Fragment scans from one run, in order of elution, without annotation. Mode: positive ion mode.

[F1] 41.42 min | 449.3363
(109.1257 6);
(123.0745 5);
(151.0492 4);
(211.2224 3);
(235.2986 4);
(329.3186 3);
(331.3051 3);
(335.3608 3);
(389.2357 11);
(389.9506 4);
(391.3926 11);
(392.3448 4);
(393.2081 5);
(403.7166 4);
(405.1548 3);
(407.2095 3);
(413.4436 8);
(421.4194 4);
(422.0880 3);
(431.3673 100);
(432.3623 21);
(433.2188 4);
(441.4493 5)

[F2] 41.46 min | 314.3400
(111.0351 4);
(206.0841 4);
(228.9314 4);
(237.0870 7);
(250.1559 3);
(251.1955 5);
(254.2384 27);
(255.0051 5);
(269.1131 6);
(272.1167 7);
(283.3039 4);
(296.3677 100);
(297.2007 23)

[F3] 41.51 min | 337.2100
(95.0618 5);
(97.1349 9);
(109.1391 10);
(137.1704 9);
(151.1786 11);
(191.2270 4);
(207.2011 6);
(221.1381 5);
(237.2275 6);
(238.2417 7);
(239.2851 7);
(245.1970 5);
(263.3200 6);
(277.1681 16);
(279.1922 13);
(291.3194 5);
(293.2092 5);
(295.3358 12);
(301.3659 13);
(302.2357 7);
(309.3517 3);
(319.3237 100);
(320.2900 22)

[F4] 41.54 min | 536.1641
(149.0446 46);
(167.0552 20);
(221.0841 10);
(223.0634 10);
(225.0426 3);
(239.0943 6);
(281.0506 51);
(299.0612 100);
(341.0172 7);
(344.9760 21);
(359.0277 16);
(415.0358 42);
(417.8556 4);
(476.8691 6)

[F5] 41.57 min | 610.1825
(149.0447 16);
(167.0553 7);
(221.0842 26);
(239.0946 18);
(281.0506 10);
(285.0093 28);
(299.0612 23);
(344.9762 5);
(355.0695 100);
(400.9842 9);
(415.0363 10);
(418.9944 7)

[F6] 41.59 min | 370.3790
(116.9678 23);
(195.0356 100);
(268.9492 7);
(310.9944 6);
(329.0041 3);
(352.3580 4);
(353.0409 3)

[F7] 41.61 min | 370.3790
(104.1114 4);
(128.0451 5);
(195.1908 18);
(201.9866 3);
(208.1498 4);
(223.0158 4);
(227.2271 9);
(244.1122 3);
(278.3412 4);
(284.9716 4);
(295.0098 3);
(307.7174 4);
(309.7474 6);
(310.3836 19);
(311.1094 10);
(312.1631 19);
(314.7406 6);
(325.3960 10);
(326.2096 3);
(327.1471 7);
(328.7876 71);
(334.2187 6);
(335.1526 7);
(336.6794 3);
(338.3127 9);
(340.3542 10);
(352.2859 100);
(353.3730 86);
(362.1879 5)

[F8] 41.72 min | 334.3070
(81.0549 10);
(97.0786 17);
(99.1158 11);
(111.0687 5);
(124.1486 8);
(132.9693 4);
(143.1047 4);
(149.0841 25);
(167.1588 9);
(169.2021 8);
(170.9561 14);
(173.1396 3);
(177.1967 3);
(182.1889 5);
(204.1966 6);
(208.1862 3);
(213.0985 6);
(217.2562 5);
(225.2824 4);
(226.9685 3);
(228.1744 4);
(233.1779 6);
(243.1579 10);
(259.2663 3);
(264.1544 9);
(274.2314 12);
(275.2603 5);
(277.2979 8);
(290.7098 5);
(292.3463 9);
(298.1303 5);
(304.3114 13);
(306.2846 13);
(310.8849 15);
(316.3772 67);
(317.2783 100)

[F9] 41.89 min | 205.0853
(104.0717 4);
(107.0540 4);
(120.9864 4);
(133.0680 5);
(145.0550 9);
(147.0865 20);
(148.9593 100);
(159.0866 14);
(161.9437 12);
(163.0782 55);
(163.9657 27);
(169.1929 5);
(187.0918 74);
(188.0162 52)

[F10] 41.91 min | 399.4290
(129.0180 4);
(199.0715 17);
(255.1621 19);
(273.2333 8);
(299.1831 100);
(300.2466 3);
(339.1123 3);
(381.4201 16);
(382.4171 6)

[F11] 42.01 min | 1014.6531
(450.0358 4);
(492.5882 7);
(528.5616 100);
(611.4459 6);
(690.0060 6);
(690.6971 31);
(691.5869 7);
(730.7633 4);
(753.2142 3);
(772.6447 3);
(811.6818 6);
(834.8146 4);
(851.4617 7);
(852.8182 68);
(875.7112 3);
(891.1937 4);
(898.9954 7);
(924.5062 5);
(927.3951 5);
(929.5457 10);
(951.7401 3);
(952.3516 4);
(954.6002 10);
(973.0015 4);
(978.1857 4);
(984.9619 5);
(996.6798 14);
(1005.0508 12)

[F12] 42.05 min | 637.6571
(326.3897 100);
(379.3025 3);
(427.4410 4);
(436.4277 3);
(449.4650 4);
(467.7935 4);
(513.4722 4);
(535.3379 3);
(541.4259 4);
(549.3923 6);
(550.5203 3);
(553.3456 6);
(559.4996 3);
(577.4438 14);
(579.4863 6);
(581.3680 26);
(582.3752 9);
(593.4743 6);
(595.5222 8);
(601.4030 4);
(606.5287 3);
(608.0943 5);
(619.6154 25);
(620.5615 16);
(629.1584 19)

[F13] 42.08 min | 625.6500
(175.0392 7);
(181.1981 5);
(245.1890 7);
(282.1137 7);
(295.0236 5);
(309.2172 9);
(313.3819 100);
(341.3784 11);
(401.3239 5);
(421.3532 5);
(435.3834 8);
(455.2502 7);
(481.5523 9);
(523.4100 6);
(533.7144 6);
(538.4688 9);
(540.3566 9);
(541.1857 7);
(543.0214 7);
(547.2733 5);
(549.6302 11);
(553.1953 8);
(563.4307 5);
(564.7579 10);
(565.6069 40);
(566.6071 11);
(567.5806 26);
(568.3403 39);
(569.3923 23);
(581.2842 10);
(583.3047 5);
(589.6354 13);
(590.5301 5);
(595.6215 5);
(607.5765 83);
(608.5785 33)

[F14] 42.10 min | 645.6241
(265.2161 11);
(295.1967 15);
(325.0755 11);
(358.1243 7);
(371.4118 8);
(427.1006 7);
(432.3958 9);
(460.4045 10);
(490.5784 13);
(501.5660 14);
(512.4241 8);
(515.5333 23);
(525.7974 7);
(531.5349 15);
(533.6147 33);
(544.3964 8);
(547.7910 15);
(557.3748 21);
(558.1961 8);
(560.2623 16);
(569.3267 7);
(574.6082 7);
(583.1604 13);
(584.9791 8);
(585.5820 20);
(586.5471 8);
(587.6171 12);
(590.7082 9);
(597.1098 8);
(601.7877 25);
(609.5551 13);
(610.3754 15);
(615.7643 10);
(627.4688 66);
(628.5756 100);
(637.1799 59)

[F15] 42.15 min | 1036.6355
(527.3239 4);
(874.7379 100);
(875.7106 40)

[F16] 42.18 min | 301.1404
(106.9096 2);
(208.1191 1);
(212.9227 1);
(240.2316 5);
(245.0786 2);
(282.3163 4);
(301.1407 100)

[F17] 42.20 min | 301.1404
(104.9920 5);
(109.0487 3);
(111.1500 4);
(112.0841 5);
(126.9621 4);
(143.0967 5);
(179.0846 9);
(183.0623 7);
(189.1139 9);
(193.0782 5);
(209.1373 4);
(211.1951 6);
(214.1443 7);
(223.2399 8);
(239.1668 16);
(240.2846 35);
(241.2051 9);
(244.2711 14);
(245.2726 5);
(258.2260 24);
(273.2136 10);
(283.2263 100);
(284.2822 22)

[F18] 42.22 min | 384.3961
(82.0216 4);
(114.0735 3);
(156.0919 3);
(175.1540 67);
(177.1964 4);
(180.2167 3);
(198.8231 4);
(243.9125 3);
(272.2643 5);
(297.2881 4);
(298.8047 3);
(310.2971 6);
(322.3051 3);
(323.3941 100);
(324.2937 40);
(325.2713 19);
(326.2654 11);
(327.1490 4);
(337.3142 75);
(339.1919 8);
(341.3177 4);
(342.3694 8);
(348.3471 5);
(349.3411 5);
(356.2552 13);
(357.2757 4);
(367.3122 78)

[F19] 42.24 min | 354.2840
(103.0443 100);
(118.0877 4);
(175.0908 63);
(336.3700 18);
(337.2663 43)

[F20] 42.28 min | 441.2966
(129.0353 4);
(185.1088 10);
(205.1889 4);
(253.1207 3);
(254.2414 4);
(255.2256 3);
(269.2592 12);
(283.2959 11);
(287.1975 3);
(301.2648 12);
(309.3251 3);
(311.1367 6);
(315.1577 89);
(316.3112 4);
(317.3619 5);
(323.3267 8);
(328.0775 4);
(329.2069 4);
(339.3591 4);
(341.1010 3);
(343.2240 6);
(353.1346 7);
(354.3890 5);
(356.1506 7);
(357.2903 12);
(366.3691 6);
(379.3949 4);
(381.4568 32);
(383.4143 13);
(399.3343 14);
(405.2960 9);
(406.3929 4);
(422.6732 15);
(423.3903 100);
(424.4493 25);
(431.7709 4)

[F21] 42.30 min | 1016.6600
(227.2338 13);
(403.3315 19);
(421.3702 10);
(510.5411 9);
(528.6846 78);
(529.6617 39);
(530.6400 66);
(653.4603 9);
(674.7933 13);
(682.5477 11);
(690.7362 9);
(692.8842 26);
(695.5684 19);
(790.5963 9);
(809.4177 12);
(814.2441 10);
(842.6353 14);
(849.3511 16);
(853.8248 18);
(854.8326 100);
(856.4515 12);
(866.5444 9);
(884.7444 20);
(915.3459 12);
(918.4880 18);
(923.2858 12);
(929.3015 18);
(931.4846 37);
(932.3585 35);
(933.1294 15);
(953.7393 11);
(956.9558 13);
(958.7316 11);
(972.9097 15);
(980.9264 31);
(999.1621 72)

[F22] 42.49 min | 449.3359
(133.1678 3);
(151.0618 3);
(155.1370 4);
(165.1200 10);
(183.1427 10);
(239.2127 4);
(281.2856 3);
(291.3643 5);
(305.3103 5);
(333.3195 3);
(364.1560 4);
(365.3188 5);
(387.4365 5);
(389.3398 9);
(390.3434 3);
(391.2990 13);
(403.4843 6);
(404.3192 4);
(405.3890 5);
(406.2867 3);
(407.2752 10);
(413.4964 14);
(431.4279 100);
(432.3460 8);
(433.2234 6);
(441.3531 5)

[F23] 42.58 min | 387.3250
(173.0088 7);
(201.1160 100);
(219.1143 8);
(327.1832 3);
(331.2386 8);
(369.2310 21);
(370.2133 5)

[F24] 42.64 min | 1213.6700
(336.0837 10);
(900.7737 52);
(922.7759 3);
(1195.8707 100);
(1196.9513 4)

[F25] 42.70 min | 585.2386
(211.2287 29);
(340.0949 21);
(371.2465 13);
(372.3170 4);
(500.2843 3);
(527.4933 3);
(549.5970 3);
(566.7115 11);
(567.6120 46);
(568.3109 100)

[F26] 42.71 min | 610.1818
(149.0445 16);
(167.0550 6);
(221.0840 24);
(239.0945 15);
(281.0507 11);
(285.0089 28);
(299.0609 22);
(344.9757 5);
(355.0693 100);
(400.9839 9);
(415.0358 10);
(418.9942 9)

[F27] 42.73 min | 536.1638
(149.0447 47);
(167.0552 20);
(221.0840 9);
(223.0630 10);
(225.0424 4);
(239.0948 6);
(264.2680 4);
(281.0506 53);
(299.0612 100);
(341.0174 8);
(344.9760 22);
(359.0277 16);
(415.0358 41)

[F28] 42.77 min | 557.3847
(223.0870 6);
(243.2173 6);
(253.2631 7);
(287.1966 11);
(311.2730 15);
(355.2462 6);
(371.2419 14);
(372.3306 14);
(383.0259 6);
(412.4072 7);
(415.3055 7);
(425.4291 9);
(427.2998 6);
(435.6903 6);
(437.4308 16);
(441.4512 8);
(451.3517 6);
(456.3582 6);
(457.1393 8);
(472.2564 10);
(473.1444 9);
(483.2763 5);
(494.3798 10);
(497.3672 31);
(498.2979 5);
(499.3439 19);
(501.4552 26);
(511.4461 15);
(513.8152 9);
(515.5050 6);
(521.1902 11);
(522.5411 8);
(538.6677 32);
(539.4902 100);
(540.4583 60);
(548.7718 57)

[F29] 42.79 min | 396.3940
(137.1188 3);
(209.1994 4);
(235.2797 5);
(237.2718 3);
(256.2857 4);
(296.3578 3);
(311.8290 5);
(322.3513 6);
(333.8903 4);
(337.2727 15);
(338.2714 20);
(339.2003 6);
(341.3804 6);
(351.3541 4);
(352.0989 4);
(361.3670 6);
(364.3405 6);
(366.6711 5);
(378.4446 100);
(379.3787 46);
(380.1622 4)

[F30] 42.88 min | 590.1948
(280.1963 16);
(291.3144 7);
(311.3710 9);
(504.9250 7);
(527.4182 5);
(529.6938 4);
(531.6035 4);
(532.4464 3);
(546.6221 5);
(555.0314 5);
(571.5640 16);
(572.5147 32);
(573.5169 100);
(582.0610 5)

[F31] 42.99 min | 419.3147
(127.1018 58);
(148.9995 10);
(275.1310 100);
(293.1949 36);
(401.3979 4)

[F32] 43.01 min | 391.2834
(71.0587 13);
(113.0735 30);
(148.9743 91);
(167.0012 19);
(261.0849 19);
(279.1091 100);
(373.3543 6)

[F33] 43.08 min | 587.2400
(211.2105 9);
(213.2597 6);
(340.1309 3);
(341.0233 4);
(342.0977 5);
(405.8464 3);
(467.4876 7);
(499.3280 4);
(502.1039 9);
(511.8984 3);
(513.2817 4);
(524.2949 6);
(525.4774 3);
(527.1964 10);
(528.2222 4);
(529.4874 6);
(530.5257 3);
(543.4750 4);
(551.7204 5);
(569.2067 27);
(570.2542 100)

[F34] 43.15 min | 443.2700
(316.1600 1);
(331.1451 2);
(358.1497 1);
(387.2078 21);
(443.2693 100)

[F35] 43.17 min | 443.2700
(358.3231 4);
(359.0757 5);
(383.1244 5);
(385.2173 5);
(387.2111 100);
(388.1667 7);
(425.4625 20);
(426.3671 7)

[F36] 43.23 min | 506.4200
(174.1756 4);
(207.1017 6);
(221.1291 7);
(284.0918 5);
(304.1695 6);
(307.2081 5);
(316.1893 4);
(360.0639 5);
(363.1168 5);
(376.4437 5);
(387.2412 6);
(388.3133 4);
(392.2411 4);
(408.1933 9);
(416.3029 4);
(419.2631 18);
(421.1575 7);
(422.1203 5);
(424.8542 9);
(432.1438 5);
(442.6845 4);
(443.8201 9);
(446.2708 20);
(448.6954 19);
(460.8194 4);
(463.0775 5);
(464.7443 5);
(468.1380 4);
(470.7084 11);
(471.3945 4);
(474.2706 5);
(488.4210 100);
(489.5013 34);
(491.2860 4);
(497.4448 7);
(498.0562 6)

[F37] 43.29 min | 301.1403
(187.1845 5);
(189.0956 10);
(191.0313 9);
(195.1213 6);
(199.1773 7);
(203.1129 8);
(227.1066 31);
(229.1325 5);
(239.1407 33);
(240.2584 8);
(241.1638 28);
(245.2816 15);
(254.2480 7);
(255.2860 11);
(266.2642 18);
(268.2814 5);
(269.2694 30);
(270.9178 9);
(273.2568 15);
(283.1845 100)

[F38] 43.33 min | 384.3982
(103.0029 46);
(175.0951 37);
(270.1933 4);
(271.3031 8);
(272.2674 7);
(279.3496 4);
(299.2345 5);
(300.1096 4);
(308.2823 4);
(310.2904 6);
(314.2164 4);
(323.3925 51);
(327.1476 3);
(328.3386 6);
(331.3143 4);
(337.2854 46);
(339.3938 5);
(342.3211 8);
(348.2605 4);
(354.8168 6);
(356.4109 15);
(366.3325 74);
(367.3095 100)

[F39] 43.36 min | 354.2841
(103.1050 100);
(175.0736 59);
(336.3173 16);
(337.2722 38)

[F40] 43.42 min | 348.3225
(123.1365 8);
(152.0365 5);
(154.1776 12);
(165.1969 9);
(167.0338 8);
(179.1112 8);
(183.2275 7);
(185.0884 6);
(187.0977 5);
(204.1524 12);
(211.1087 6);
(217.0367 10);
(226.2620 5);
(231.2580 7);
(234.2916 9);
(249.1156 11);
(252.2382 11);
(261.1248 13);
(263.0439 43);
(264.1794 5);
(267.1245 9);
(278.2889 10);
(285.1964 11);
(288.0291 35);
(289.0461 24);
(290.0576 20);
(291.1253 13);
(292.1748 19);
(304.1646 7);
(305.1611 13);
(305.9558 8);
(313.3079 17);
(320.2920 5);
(328.3977 11);
(330.3321 100);
(331.2389 76)

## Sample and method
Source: Homo sapiens
MS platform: LTQ Orbitrap Velos
Sample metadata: extract: MPLEx chloroform/methanol, organic phase; method: lipidomics, positive mode, LTQ Orbitrap Velos, HSS T3 column; material: primary human airway epithelial cells; treatment: icMERS-CoV infection; time: 0 h
Dataset: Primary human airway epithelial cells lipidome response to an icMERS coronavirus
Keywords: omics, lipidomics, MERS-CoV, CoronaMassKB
